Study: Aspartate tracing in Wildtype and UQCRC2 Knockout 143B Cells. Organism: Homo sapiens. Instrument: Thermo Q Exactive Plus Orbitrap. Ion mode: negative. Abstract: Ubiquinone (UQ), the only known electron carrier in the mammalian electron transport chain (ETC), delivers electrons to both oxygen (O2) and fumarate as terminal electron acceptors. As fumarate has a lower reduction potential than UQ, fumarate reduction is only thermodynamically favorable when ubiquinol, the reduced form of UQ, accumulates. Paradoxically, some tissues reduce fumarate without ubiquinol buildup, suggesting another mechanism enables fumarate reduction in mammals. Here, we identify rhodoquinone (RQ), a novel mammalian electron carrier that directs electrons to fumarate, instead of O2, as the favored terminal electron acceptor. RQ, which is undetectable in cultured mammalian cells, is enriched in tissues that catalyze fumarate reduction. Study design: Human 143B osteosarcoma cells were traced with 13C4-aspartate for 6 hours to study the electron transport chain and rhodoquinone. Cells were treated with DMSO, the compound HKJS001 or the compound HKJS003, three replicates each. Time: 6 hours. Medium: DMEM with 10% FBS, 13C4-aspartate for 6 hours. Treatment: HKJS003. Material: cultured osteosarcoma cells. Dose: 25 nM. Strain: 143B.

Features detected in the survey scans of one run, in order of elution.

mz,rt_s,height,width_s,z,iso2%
244.099,276,8.9e4,20,-,-
226.088,276,8.7e4,15,-,-
114.935,276,4.5e4,13,-,-
700.287,276,3.6e4,13,-,-
93.030,276,3.0e4,32,-,-
444.203,276,1.1e5,17,-,-
475.169,276,8.0e4,18,-,-
670.283,276,6.2e4,17,-,-
219.100,277,1.6e5,22,-,-
460.199,277,1.4e5,18,1,-
204.087,277,8.9e4,22,-,-
321.080,277,6.9e4,29,-,-
112.970,277,3.7e4,17,-,-
330.086,277,3.4e4,10,-,-
105.033,277,3.4e4,16,-,-
144.102,277,2.8e4,6,-,-
139.039,277,2.5e4,10,-,-
150.055,277,2.5e4,17,-,-
225.092,277,2.3e4,17,-,-
316.080,278,5.4e4,23,-,-
456.234,278,4.7e4,30,1,-
489.163,278,3.1e4,23,1,-
549.173,278,3.1e4,20,1,-
218.094,279,1.8e5,16,-,-
147.044,279,1.1e5,7,-,-
133.049,279,7.0e4,17,-,-
254.079,279,6.5e4,27,-,-
218.207,279,6.2e4,22,-,-
143.034,279,5.0e4,71,-,-
100.002,279,3.7e4,23,-,-
363.140,279,3.3e4,12,-,-
186.157,279,3.2e4,13,-,-
467.181,279,3.0e4,19,-,-
157.186,279,2.4e4,16,-,-
97.148,279,2.3e4,7,-,-
303.080,279,1.3e5,32,-,-
145.049,280,1.1e5,13,-,-
352.068,280,2.6e4,14,-,-
141.018,280,2.5e4,13,-,-
322.076,280,2.4e5,30,1,3
144.029,282,1.4e5,27,-,-
319.029,282,3.2e4,21,-,-
144.073,282,3.0e4,42,-,-
177.091,282,2.8e4,12,-,-
187.060,282,2.8e4,13,-,-
112.050,283,1.4e5,17,-,-
125.899,283,5.3e4,6,-,-
119.034,283,2.8e4,16,-,-
197.081,283,2.6e4,25,-,-
399.057,283,2.4e4,33,-,-
157.129,285,6.4e4,10,-,-
307.112,285,5.2e4,22,-,-
164.107,285,3.3e4,29,-,-
392.068,285,3.0e4,33,-,-
184.097,285,2.9e4,12,-,-
111.080,285,2.8e4,7,-,-
214.189,285,2.7e4,27,-,-
116.933,285,2.7e4,7,-,-
152.034,285,2.4e4,7,-,-
136.890,285,2.4e4,14,-,-
96.976,285,2.3e4,22,-,-
405.163,286,1.3e5,9,1,-
139.006,286,7.2e4,23,-,-
164.001,286,2.9e4,13,-,-
153.054,286,2.7e4,59,-,-
178.086,286,2.7e4,16,-,-
157.057,286,2.5e4,23,-,-
201.148,286,2.4e4,10,-,-
427.146,286,2.4e4,9,-,-
108.020,287,4.4e4,10,-,-
114.935,287,3.8e4,7,-,-
99.080,287,3.5e4,32,-,-
179.055,287,3.2e4,30,-,-
187.107,287,3.1e4,39,-,-
282.102,287,2.8e4,8,-,-
115.002,287,2.7e4,29,-,-
130.050,289,2.0e5,14,-,-
138.018,289,6.5e4,84,-,-
125.898,289,5.4e4,9,-,-
149.059,289,3.3e4,17,-,-
130.058,289,2.7e4,28,-,-
107.035,290,2.4e5,9,-,-
82.953,290,2.2e5,7,-,-
157.115,290,8.7e4,12,-,-
134.035,290,7.6e4,9,-,-
118.040,290,6.9e4,7,-,-
148.050,290,6.4e4,9,-,-
107.043,290,6.4e4,9,-,-
150.066,290,6.3e4,7,-,-
105.044,290,5.4e4,9,-,-
163.061,290,4.8e4,9,-,-
136.050,290,4.4e4,7,-,-
72.008,290,3.7e4,55,-,-
201.076,290,3.2e4,38,-,-
88.002,290,2.9e4,10,-,-
387.065,290,2.5e4,12,-,-
93.000,290,2.4e4,10,-,-
385.070,291,6.0e4,14,-,-
369.129,291,2.5e4,13,1,-
146.045,292,1.9e5,16,-,-
